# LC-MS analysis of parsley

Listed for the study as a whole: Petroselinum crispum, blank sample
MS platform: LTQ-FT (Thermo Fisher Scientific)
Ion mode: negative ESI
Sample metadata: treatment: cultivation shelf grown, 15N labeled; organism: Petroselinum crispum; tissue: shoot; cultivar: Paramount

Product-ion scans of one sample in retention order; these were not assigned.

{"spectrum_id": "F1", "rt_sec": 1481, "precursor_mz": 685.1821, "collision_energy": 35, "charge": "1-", "MZ": [667.2612, 625.1649, 581.2245, 539.1923, 521.2988, 345.0732, 321.1746, 303.1447], "int": [100, 5, 19, 9, 24, 7, 5, 6]}

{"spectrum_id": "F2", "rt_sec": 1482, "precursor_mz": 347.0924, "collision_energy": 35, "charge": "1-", "MZ": [329.0648, 285.2231], "int": [100, 11]}

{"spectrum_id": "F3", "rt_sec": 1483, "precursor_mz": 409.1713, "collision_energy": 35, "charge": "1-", "MZ": [390.9648, 365.2780, 363.2285], "int": [8, 9, 100]}

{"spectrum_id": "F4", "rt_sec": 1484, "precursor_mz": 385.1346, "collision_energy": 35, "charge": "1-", "MZ": [340.2408, 339.1483], "int": [100, 13]}

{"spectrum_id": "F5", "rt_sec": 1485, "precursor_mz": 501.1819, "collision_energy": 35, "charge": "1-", "MZ": [485.9655, 481.0100, 456.9641, 455.2732, 428.9339, 397.2844, 394.7847, 383.2473, 369.1747, 341.1419, 339.2478, 329.3159, 307.0551, 275.1433, 219.1043, 161.0457, 158.9279], "int": [12, 16, 12, 100, 5, 9, 10, 8, 59, 11, 27, 14, 17, 7, 6, 34, 4]}

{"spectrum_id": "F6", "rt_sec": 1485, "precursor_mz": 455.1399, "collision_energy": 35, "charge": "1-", "MZ": [409.1328, 339.2266], "int": [8, 100]}

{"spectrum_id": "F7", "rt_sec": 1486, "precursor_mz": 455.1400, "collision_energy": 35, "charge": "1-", "MZ": [409.2165, 339.1508], "int": [5, 100]}

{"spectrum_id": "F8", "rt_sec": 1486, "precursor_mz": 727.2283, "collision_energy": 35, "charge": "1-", "MZ": [387.1021, 225.0806], "int": [100, 4]}

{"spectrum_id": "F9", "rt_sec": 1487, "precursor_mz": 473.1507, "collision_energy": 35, "MZ": [455.2262, 453.1779, 443.3822, 428.3181, 427.3445, 407.1266, 389.2104, 386.8717, 340.3642, 339.0731, 337.0085, 311.1045, 299.0753, 261.1498, 221.2607, 209.1165, 199.2376, 132.9177], "int": [90, 21, 28, 5, 95, 7, 17, 7, 11, 5, 7, 14, 5, 10, 9, 7, 8, 100]}

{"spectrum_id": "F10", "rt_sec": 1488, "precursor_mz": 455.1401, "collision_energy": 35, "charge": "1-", "MZ": [409.2133, 339.2326], "int": [5, 100]}

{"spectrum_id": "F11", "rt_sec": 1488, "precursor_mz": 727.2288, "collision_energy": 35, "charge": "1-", "MZ": [387.0947], "int": [100]}

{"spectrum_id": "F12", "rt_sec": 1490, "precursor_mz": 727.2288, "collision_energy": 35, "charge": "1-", "MZ": [387.1143], "int": [100]}

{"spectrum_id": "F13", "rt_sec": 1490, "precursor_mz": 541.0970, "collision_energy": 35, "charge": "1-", "MZ": [523.1946, 507.2763, 489.2134, 475.2421, 474.1898, 465.0944, 463.2349, 457.2367, 439.2317, 431.2587, 413.3483, 411.1651, 387.1891, 377.2463, 361.2402, 345.1449, 327.1214, 257.0718], "int": [99, 55, 26, 100, 6, 9, 10, 43, 7, 12, 7, 26, 22, 33, 6, 35, 11, 19]}

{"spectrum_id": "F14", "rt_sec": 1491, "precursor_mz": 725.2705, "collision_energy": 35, "MZ": [706.9766, 705.3602, 704.5199, 696.6710, 660.8718, 608.5172, 593.2766, 517.3779, 387.2857, 385.2138, 382.8317, 305.3162], "int": [10, 100, 60, 7, 5, 6, 13, 4, 11, 5, 5, 6]}

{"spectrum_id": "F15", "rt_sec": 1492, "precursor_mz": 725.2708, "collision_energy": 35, "MZ": [707.2953, 705.2613, 704.4072, 689.3232, 611.3420, 609.2895, 592.9164, 549.1891, 529.3845, 517.0413, 496.9905, 387.3686, 384.1295], "int": [5, 100, 73, 12, 9, 6, 10, 7, 10, 5, 11, 9, 5]}

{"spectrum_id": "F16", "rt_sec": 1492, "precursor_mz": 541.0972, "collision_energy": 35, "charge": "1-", "MZ": [523.1611, 507.1957, 505.1667, 489.1140, 475.2078, 465.0759, 463.2877, 457.3058, 456.5223, 439.2140, 431.3096, 411.1185, 399.2603, 387.2440, 377.1045, 345.0704, 327.2682, 257.0089], "int": [100, 54, 7, 32, 99, 8, 6, 35, 7, 17, 7, 27, 6, 13, 39, 29, 9, 17]}

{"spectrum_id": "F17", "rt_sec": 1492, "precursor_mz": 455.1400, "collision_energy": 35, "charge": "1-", "MZ": [340.2364, 339.1587], "int": [100, 24]}

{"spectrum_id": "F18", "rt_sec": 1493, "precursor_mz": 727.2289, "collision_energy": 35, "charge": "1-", "MZ": [596.3344, 387.0954], "int": [4, 100]}

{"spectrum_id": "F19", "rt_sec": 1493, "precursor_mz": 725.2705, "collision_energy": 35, "MZ": [707.4878, 705.4521, 704.5460, 681.5439, 517.0253, 403.1688, 387.0403, 385.2308, 281.1651], "int": [5, 100, 39, 5, 4, 9, 11, 8, 9]}

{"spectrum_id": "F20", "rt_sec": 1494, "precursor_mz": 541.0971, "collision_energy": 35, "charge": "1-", "MZ": [523.2347, 522.2366, 507.2673, 489.0523, 475.2783, 474.2830, 457.2894, 439.1619, 431.1718, 413.1593, 411.3361, 410.7347, 387.1629, 377.1268, 345.2403, 327.0733, 275.1090, 257.0509], "int": [89, 10, 64, 22, 100, 9, 41, 9, 9, 9, 23, 11, 21, 33, 32, 16, 9, 20]}

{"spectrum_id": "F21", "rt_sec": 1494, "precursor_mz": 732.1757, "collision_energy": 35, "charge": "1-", "MZ": [600.2217, 524.1256, 468.2978, 392.0644], "int": [100, 7, 5, 5]}

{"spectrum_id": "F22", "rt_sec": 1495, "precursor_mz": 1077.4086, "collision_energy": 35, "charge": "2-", "MZ": [718.9042], "int": [100]}

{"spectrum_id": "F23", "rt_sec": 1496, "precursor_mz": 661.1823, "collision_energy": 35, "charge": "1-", "MZ": [643.2514, 629.2617, 619.2790, 601.3621, 585.2806, 567.3134, 513.1674, 495.3257, 471.3104, 453.2504], "int": [28, 100, 11, 14, 37, 12, 18, 5, 65, 9]}

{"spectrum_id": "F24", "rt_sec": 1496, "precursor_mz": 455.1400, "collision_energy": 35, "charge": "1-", "MZ": [437.3151, 340.2703, 339.1852, 332.9794], "int": [11, 100, 67, 4]}

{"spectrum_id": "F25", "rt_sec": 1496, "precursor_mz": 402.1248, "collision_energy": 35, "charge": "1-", "MZ": [384.1246, 357.4003, 342.3429, 286.0504, 269.8904, 269.0067], "int": [76, 96, 47, 22, 69, 100]}

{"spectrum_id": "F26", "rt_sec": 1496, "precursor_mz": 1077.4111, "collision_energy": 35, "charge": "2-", "MZ": [1041.4230], "int": [100]}

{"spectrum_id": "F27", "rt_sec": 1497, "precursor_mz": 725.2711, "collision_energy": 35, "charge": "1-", "MZ": [708.3537, 705.5552, 690.4255, 630.3040, 594.3342, 593.5997, 592.0639, 518.4340, 510.4114, 428.1160, 419.9488, 403.8132, 387.9220], "int": [85, 100, 72, 10, 37, 46, 30, 22, 21, 31, 29, 10, 9]}

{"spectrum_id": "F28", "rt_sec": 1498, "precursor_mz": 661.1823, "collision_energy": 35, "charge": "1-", "MZ": [643.2510, 629.2271, 619.3237, 601.3508, 585.3240, 567.3655, 513.1865, 471.2153, 453.1661], "int": [25, 100, 13, 16, 36, 15, 17, 58, 8]}

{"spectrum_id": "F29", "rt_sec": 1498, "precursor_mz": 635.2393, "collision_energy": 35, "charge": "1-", "MZ": [591.1786, 531.2210, 504.8653, 295.1426], "int": [12, 10, 5, 100]}

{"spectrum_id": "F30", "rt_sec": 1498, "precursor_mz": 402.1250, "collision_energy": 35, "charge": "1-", "MZ": [384.5552, 373.9547], "int": [22, 100]}

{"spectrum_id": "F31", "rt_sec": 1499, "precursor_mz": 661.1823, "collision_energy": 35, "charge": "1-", "MZ": [644.3801, 643.3159, 630.2778, 629.3044, 620.2806, 619.2503, 602.3802, 601.2802, 586.2994, 585.3002, 568.3556, 567.2999, 514.3890, 513.2571, 495.2487, 472.3545, 471.3052, 453.2421], "int": [10, 27, 42, 100, 5, 12, 5, 12, 18, 34, 7, 12, 5, 16, 5, 17, 67, 8]}

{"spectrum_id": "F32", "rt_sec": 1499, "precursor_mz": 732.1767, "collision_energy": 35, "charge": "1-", "MZ": [600.2279, 524.1211, 468.2610, 392.1482], "int": [100, 6, 5, 5]}

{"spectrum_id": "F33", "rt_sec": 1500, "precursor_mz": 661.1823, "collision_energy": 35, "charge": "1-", "MZ": [643.3712, 629.3022, 619.3267, 601.2709, 585.3481, 567.3210, 513.3134, 495.3103, 471.2704, 453.2556, 435.1437, 411.3464], "int": [26, 100, 13, 10, 40, 12, 19, 8, 65, 7, 4, 5]}

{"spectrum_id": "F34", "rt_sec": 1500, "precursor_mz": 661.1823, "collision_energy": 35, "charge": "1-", "MZ": [644.3860, 643.2866, 630.2938, 629.2747, 620.2820, 619.2892, 602.3239, 601.3331, 586.3127, 585.2568, 568.2280, 567.3050, 514.2947, 513.2682, 495.2715, 472.2243, 471.2485, 453.2196], "int": [15, 25, 45, 100, 5, 10, 6, 8, 18, 37, 7, 12, 7, 19, 6, 25, 69, 8]}

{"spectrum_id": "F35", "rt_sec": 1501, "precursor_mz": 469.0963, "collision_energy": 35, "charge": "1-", "MZ": [451.2905, 425.4821, 423.0141, 407.1350, 403.2650, 397.2822, 395.2217, 384.9859, 381.1656, 363.2606, 355.1355, 353.1965, 341.3828, 339.2219, 330.2639, 307.0346, 260.0161], "int": [12, 10, 100, 8, 4, 4, 6, 67, 13, 5, 4, 10, 5, 50, 6, 9, 4]}

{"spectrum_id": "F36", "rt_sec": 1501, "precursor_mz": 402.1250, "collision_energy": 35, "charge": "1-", "MZ": [384.3208, 298.7580, 240.3664], "int": [100, 22, 21]}

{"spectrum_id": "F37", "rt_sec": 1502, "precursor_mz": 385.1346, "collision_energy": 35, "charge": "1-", "MZ": [339.1498], "int": [100]}

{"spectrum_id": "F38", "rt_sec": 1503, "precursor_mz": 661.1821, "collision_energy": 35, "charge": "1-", "MZ": [644.2889, 643.2447, 630.2751, 629.2597, 620.2674, 619.3525, 602.3378, 601.2678, 586.3379, 585.3033, 568.3088, 567.3201, 514.2943, 513.2004, 495.3121, 472.2844, 471.2366, 453.2631], "int": [24, 22, 79, 100, 9, 10, 10, 11, 32, 36, 11, 13, 12, 22, 5, 41, 79, 9]}

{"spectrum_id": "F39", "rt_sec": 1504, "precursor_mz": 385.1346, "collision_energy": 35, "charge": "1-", "MZ": [339.1838], "int": [100]}

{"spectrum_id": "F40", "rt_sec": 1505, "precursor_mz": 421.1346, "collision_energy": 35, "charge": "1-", "MZ": [403.2980, 377.2763, 375.0696], "int": [9, 9, 100]}

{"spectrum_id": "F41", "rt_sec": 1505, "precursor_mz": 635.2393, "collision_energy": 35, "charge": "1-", "MZ": [618.4137, 590.1614, 576.3522, 552.1639, 520.2030, 512.3347, 506.2559, 502.3303, 496.1406, 484.7102, 463.9471, 458.7358, 440.4168, 401.1057, 316.1365, 308.9115, 296.2119, 295.0823], "int": [33, 29, 6, 7, 11, 5, 9, 28, 8, 13, 17, 5, 12, 22, 9, 12, 100, 69]}

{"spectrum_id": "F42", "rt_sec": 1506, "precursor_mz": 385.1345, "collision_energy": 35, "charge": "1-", "MZ": [339.1928], "int": [100]}

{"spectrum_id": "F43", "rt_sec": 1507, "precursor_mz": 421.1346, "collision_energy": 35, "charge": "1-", "MZ": [375.1861, 357.3105], "int": [100, 4]}

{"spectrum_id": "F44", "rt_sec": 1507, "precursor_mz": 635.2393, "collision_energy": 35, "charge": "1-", "MZ": [618.0567, 608.0156, 592.1149, 590.4758, 520.5436, 505.4714, 502.6725, 496.5892, 479.8425, 460.2993, 431.8653, 401.1881, 400.4427, 389.3282, 309.0061, 296.1992, 295.2852, 211.1840], "int": [11, 14, 59, 12, 10, 6, 22, 7, 12, 20, 12, 15, 5, 20, 5, 47, 100, 14]}

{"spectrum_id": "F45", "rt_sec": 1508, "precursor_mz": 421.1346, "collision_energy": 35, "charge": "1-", "MZ": [403.3190, 375.0641], "int": [4, 100]}

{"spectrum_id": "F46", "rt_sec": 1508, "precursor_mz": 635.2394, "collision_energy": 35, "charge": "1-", "MZ": [618.4742, 598.0057, 592.3247, 591.6295, 590.1861, 574.1470, 544.4825, 520.2761, 505.4785, 474.8446, 460.3734, 399.0939, 394.2375, 339.1657, 296.1107, 295.0079, 272.2706, 213.9145], "int": [28, 13, 31, 17, 92, 13, 14, 22, 8, 13, 17, 14, 20, 11, 97, 100, 22, 9]}

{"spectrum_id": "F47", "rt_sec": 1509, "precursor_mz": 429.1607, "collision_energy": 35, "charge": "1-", "MZ": [383.2184], "int": [100]}

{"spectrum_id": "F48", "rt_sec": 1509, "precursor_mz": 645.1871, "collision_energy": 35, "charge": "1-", "MZ": [603.3469, 585.2392, 567.3677, 513.2209, 453.1582, 381.1315], "int": [8, 100, 27, 44, 14, 5]}

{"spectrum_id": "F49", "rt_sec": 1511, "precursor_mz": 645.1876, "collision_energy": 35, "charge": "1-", "MZ": [603.4211, 585.2465, 567.2794, 513.2601, 453.2272], "int": [7, 100, 31, 39, 11]}

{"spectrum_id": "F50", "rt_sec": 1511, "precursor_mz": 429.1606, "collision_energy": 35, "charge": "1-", "MZ": [383.2123, 339.2198], "int": [100, 5]}

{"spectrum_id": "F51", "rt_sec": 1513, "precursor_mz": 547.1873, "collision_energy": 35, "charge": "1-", "MZ": [501.3121, 455.2480], "int": [100, 4]}

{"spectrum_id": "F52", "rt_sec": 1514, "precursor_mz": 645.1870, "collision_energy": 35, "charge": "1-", "MZ": [603.3979, 585.2386, 567.2688, 513.2964, 453.2548, 435.1906], "int": [8, 100, 26, 32, 14, 4]}

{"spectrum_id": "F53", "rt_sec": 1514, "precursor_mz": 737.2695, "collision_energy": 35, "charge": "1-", "MZ": [719.5181, 693.2328, 691.1044, 677.4651, 675.7187, 647.0864, 645.0145, 501.0071, 406.8532, 397.3829, 309.0097, 295.1356, 258.0755], "int": [11, 8, 30, 9, 11, 6, 14, 5, 19, 100, 14, 13, 6]}

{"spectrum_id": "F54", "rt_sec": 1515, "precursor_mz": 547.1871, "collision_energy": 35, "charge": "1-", "MZ": [501.3825], "int": [100]}

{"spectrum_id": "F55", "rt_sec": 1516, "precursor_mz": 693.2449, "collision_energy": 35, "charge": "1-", "MZ": [417.0611, 397.3331, 295.3226], "int": [5, 100, 5]}

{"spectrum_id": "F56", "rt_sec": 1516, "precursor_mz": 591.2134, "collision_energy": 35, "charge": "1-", "MZ": [573.4005, 546.9689, 545.4742, 501.3259, 478.2924, 453.5457, 448.4087, 408.9811, 397.3121, 350.1165, 295.2323], "int": [6, 9, 5, 5, 18, 9, 5, 8, 14, 6, 100]}

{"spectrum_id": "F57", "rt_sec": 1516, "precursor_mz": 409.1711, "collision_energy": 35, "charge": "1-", "MZ": [363.2758, 179.0406], "int": [100, 9]}

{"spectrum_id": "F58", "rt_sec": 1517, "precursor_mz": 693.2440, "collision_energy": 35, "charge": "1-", "MZ": [674.2648, 647.2359, 397.2288, 295.2137], "int": [4, 9, 100, 9]}

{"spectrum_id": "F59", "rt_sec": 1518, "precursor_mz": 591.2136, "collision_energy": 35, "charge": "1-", "MZ": [573.1972, 547.1288, 545.1408, 530.9954, 478.9665, 461.4541, 458.2396, 453.2304, 419.3770, 397.2844, 394.1664, 375.3124, 373.7836, 295.0809, 265.2033, 249.0762, 225.0157, 215.0602], "int": [63, 14, 14, 33, 11, 14, 19, 13, 23, 52, 14, 12, 10, 100, 12, 11, 19, 12]}

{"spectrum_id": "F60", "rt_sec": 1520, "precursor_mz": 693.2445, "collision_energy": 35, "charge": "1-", "MZ": [397.2314, 369.1154, 295.2850], "int": [100, 6, 14]}
